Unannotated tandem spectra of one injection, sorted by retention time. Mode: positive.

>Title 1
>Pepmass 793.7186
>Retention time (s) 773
# m/z	Height [%]
463.131	32
494.336	27
513.286	100
514.160	52
515.123	27
621.446	62
623.385	80
702.397	32
710.264	94
711.343	69
712.359	33
718.328	27
724.668	30
725.647	28

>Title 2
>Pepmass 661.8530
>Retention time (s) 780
# m/z	Height [%]
222.998	16
223.875	17
238.835	18
321.022	17
405.140	39
416.303	18
416.984	32
491.186	18
495.022	36
551.101	100
578.962	24
603.219	17
607.183	24
643.022	26

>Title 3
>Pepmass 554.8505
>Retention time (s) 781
# m/z	Height [%]
191.144	7
270.084	62
283.157	64
297.209	10
298.073	30
299.139	17
311.197	100
311.928	20
312.184	19
316.209	17
447.928	10
474.053	16
497.052	5
538.334	11

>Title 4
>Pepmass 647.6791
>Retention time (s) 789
# m/z	Height [%]
254.922	25
290.901	26
329.045	22
346.967	28
348.167	22
385.077	65
403.113	18
422.985	27
440.711	19
441.094	100
442.187	58
537.242	17
591.366	80
593.322	14

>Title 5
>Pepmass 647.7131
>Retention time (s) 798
# m/z	Height [%]
234.929	10
290.913	7
329.122	13
330.096	12
348.025	6
385.064	45
441.000	100
442.213	14
536.307	23
565.308	17
591.240	39
592.043	11
592.366	18
610.553	7

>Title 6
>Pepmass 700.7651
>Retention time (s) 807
# m/z	Height [%]
282.111	4
442.081	3
664.578	10
665.613	6
682.598	100
683.576	38
684.554	10

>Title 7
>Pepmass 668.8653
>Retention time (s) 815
# m/z	Height [%]
227.053	41
283.090	88
300.147	29
377.119	29
388.991	40
417.022	47
468.151	35
491.117	35
510.365	100
556.491	60
558.303	41
585.303	28
609.897	33
653.428	41

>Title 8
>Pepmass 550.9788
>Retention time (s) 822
# m/z	Height [%]
188.896	3
240.959	11
291.116	4
296.227	3
298.199	100
299.194	31
300.178	5
311.053	7
338.936	6
467.429	7
469.271	5
520.584	3

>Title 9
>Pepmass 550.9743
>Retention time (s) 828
# m/z	Height [%]
283.174	3
298.150	100
299.142	65
300.205	2
333.057	16
338.989	4

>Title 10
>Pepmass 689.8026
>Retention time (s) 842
# m/z	Height [%]
325.147	19
380.178	24
452.365	17
493.117	19
502.972	21
518.148	60
563.366	26
606.210	18
620.554	22
622.512	100
623.453	37
644.473	23
651.336	16
653.459	18

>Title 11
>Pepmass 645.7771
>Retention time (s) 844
# m/z	Height [%]
220.116	48
249.240	57
269.709	61
329.022	100
348.053	53
353.899	82
473.209	45
475.054	63
489.085	42
527.209	83
564.087	87
565.271	46
577.147	48
612.334	76

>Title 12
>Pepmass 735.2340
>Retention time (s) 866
# m/z	Height [%]
386.148	20
486.053	13
501.124	29
502.175	73
517.365	10
519.017	10
519.292	46
520.173	51
535.183	12
615.553	9
652.616	14
653.223	28
654.295	100
733.551	44

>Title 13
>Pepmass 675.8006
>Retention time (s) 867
# m/z	Height [%]
283.147	35
289.054	93
388.962	100
412.272	32
475.179	24
541.154	35
542.365	29
573.365	27
585.491	40
592.710	40
595.317	23
630.647	25
631.209	54
657.491	41

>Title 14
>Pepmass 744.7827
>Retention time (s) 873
# m/z	Height [%]
551.186	2
607.271	15
608.257	3
609.358	4
662.905	3
663.398	100
664.359	45
665.119	3
665.451	11
666.409	3

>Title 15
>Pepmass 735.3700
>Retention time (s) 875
# m/z	Height [%]
418.990	4
519.109	7
533.057	8
534.147	12
653.298	34
653.530	5
653.842	4
654.397	100
655.351	29
656.332	4
663.245	9
665.418	4
733.265	4
733.494	24

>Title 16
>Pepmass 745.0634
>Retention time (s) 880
# m/z	Height [%]
607.277	14
608.254	3
663.366	100
664.379	49
665.320	11
675.306	3
676.365	3

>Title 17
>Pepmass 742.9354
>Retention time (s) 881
# m/z	Height [%]
607.284	14
608.353	5
663.384	100
664.358	31

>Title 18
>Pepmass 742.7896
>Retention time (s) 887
# m/z	Height [%]
551.235	2
607.285	16
608.296	9
663.348	100
664.356	42
665.453	3

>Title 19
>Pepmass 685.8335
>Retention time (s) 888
# m/z	Height [%]
199.022	46
286.960	33
390.897	18
403.960	31
422.991	47
465.054	25
471.180	84
488.147	33
515.085	49
545.334	44
605.303	22
648.397	53
648.688	26
666.703	100

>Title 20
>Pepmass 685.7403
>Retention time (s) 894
# m/z	Height [%]
220.961	75
265.053	27
334.835	58
394.959	18
414.994	18
459.053	27
494.209	25
503.345	54
571.365	19
604.553	25
616.397	43
617.147	77
666.523	100
668.658	39

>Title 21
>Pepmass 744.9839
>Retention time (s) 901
# m/z	Height [%]
298.897	3
495.084	3
551.065	3
607.148	3
608.259	8
619.359	5
662.334	3
663.313	11
664.366	100
665.248	11
665.535	7
667.303	3
726.304	3
727.429	6

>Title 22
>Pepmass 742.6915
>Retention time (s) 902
# m/z	Height [%]
552.061	3
607.304	16
608.355	18
663.364	100
664.368	52
665.382	6
667.460	2

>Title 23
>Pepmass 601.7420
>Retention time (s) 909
# m/z	Height [%]
232.840	7
349.020	100
350.084	35
356.991	4
372.991	11
432.334	5
459.150	27
487.053	5
487.679	6
527.210	5
543.740	10
545.268	11
546.303	3
582.679	3

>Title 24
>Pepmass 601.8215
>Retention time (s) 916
# m/z	Height [%]
218.896	13
282.959	11
319.177	6
330.959	16
348.963	42
349.897	100
373.115	14
440.084	17
471.205	12
515.086	15
545.309	3
545.648	23
546.210	5
600.303	31

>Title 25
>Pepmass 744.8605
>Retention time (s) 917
# m/z	Height [%]
401.053	6
552.203	8
558.428	5
607.216	10
608.270	8
609.215	3
663.333	10
664.366	100
665.383	14
666.400	6
675.399	6
710.553	5
726.498	4
743.178	4

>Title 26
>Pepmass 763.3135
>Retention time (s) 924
# m/z	Height [%]
411.178	9
413.095	32
414.031	17
415.145	9
529.285	97
530.248	71
531.315	33
547.186	41
548.269	62
549.237	15
681.335	100
681.919	18
682.358	93
683.314	18

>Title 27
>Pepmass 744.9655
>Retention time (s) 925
# m/z	Height [%]
356.835	7
479.310	7
487.090	9
503.147	8
551.209	15
561.241	8
593.178	8
663.387	14
663.981	17
664.333	100
665.381	59
666.401	10
671.303	12
726.085	6

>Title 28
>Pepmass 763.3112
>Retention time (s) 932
# m/z	Height [%]
503.088	47
516.240	46
530.209	96
533.306	59
546.209	35
548.302	49
569.335	57
639.394	58
682.056	90
682.270	100
683.306	43
703.240	50
744.428	37
761.491	57

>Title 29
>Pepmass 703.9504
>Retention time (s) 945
# m/z	Height [%]
262.987	9
263.182	5
324.209	6
365.085	8
418.920	38
419.094	17
419.940	10
569.308	100
570.300	20
591.242	7
621.250	10
623.309	15
655.366	7
688.241	5

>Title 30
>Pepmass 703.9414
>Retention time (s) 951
# m/z	Height [%]
349.866	38
350.959	57
415.178	50
419.928	62
439.084	52
447.165	49
563.553	57
569.326	100
570.179	32
578.179	34
591.149	39
659.402	49
684.495	42
684.838	73

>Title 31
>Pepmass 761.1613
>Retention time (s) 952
# m/z	Height [%]
276.935	3
480.193	2
561.202	4
663.409	3
664.370	2
681.355	100
681.832	3
682.376	40
683.369	11
692.601	4
715.361	3
717.497	3
759.500	2

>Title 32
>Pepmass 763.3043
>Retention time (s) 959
# m/z	Height [%]
250.990	12
481.226	20
485.135	6
498.225	15
500.241	10
562.052	13
645.396	12
663.459	8
677.491	13
682.030	21
682.293	100
682.579	13
683.357	45
699.003	13

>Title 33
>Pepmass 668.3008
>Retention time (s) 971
# m/z	Height [%]
586.337	19
587.352	100
588.353	28
589.369	3

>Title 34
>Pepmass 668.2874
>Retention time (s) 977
# m/z	Height [%]
271.116	11
377.116	19
493.084	12
530.272	30
553.208	6
577.329	2
586.213	43
586.835	24
587.236	100
587.507	7
588.101	2
588.357	9

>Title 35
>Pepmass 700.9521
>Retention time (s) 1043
# m/z	Height [%]
296.897	3
365.303	3
646.616	5
647.529	3
648.209	2
664.608	21
665.126	3
665.319	4
665.605	12
666.633	2
681.623	5
682.605	100
683.579	55
684.668	15

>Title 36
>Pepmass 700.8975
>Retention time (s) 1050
# m/z	Height [%]
282.128	4
364.178	3
400.118	7
646.584	5
665.661	16
681.868	4
682.604	100
683.434	8
683.620	6
684.611	11

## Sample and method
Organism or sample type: Fungi
Instrument: amaZon X
Preparation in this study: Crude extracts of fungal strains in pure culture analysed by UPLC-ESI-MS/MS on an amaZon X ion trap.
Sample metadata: setting: root endosphere isolate; material: crude extract of pure fungal culture; method: UPLC-ESI-MS/MS, amaZon X
Project: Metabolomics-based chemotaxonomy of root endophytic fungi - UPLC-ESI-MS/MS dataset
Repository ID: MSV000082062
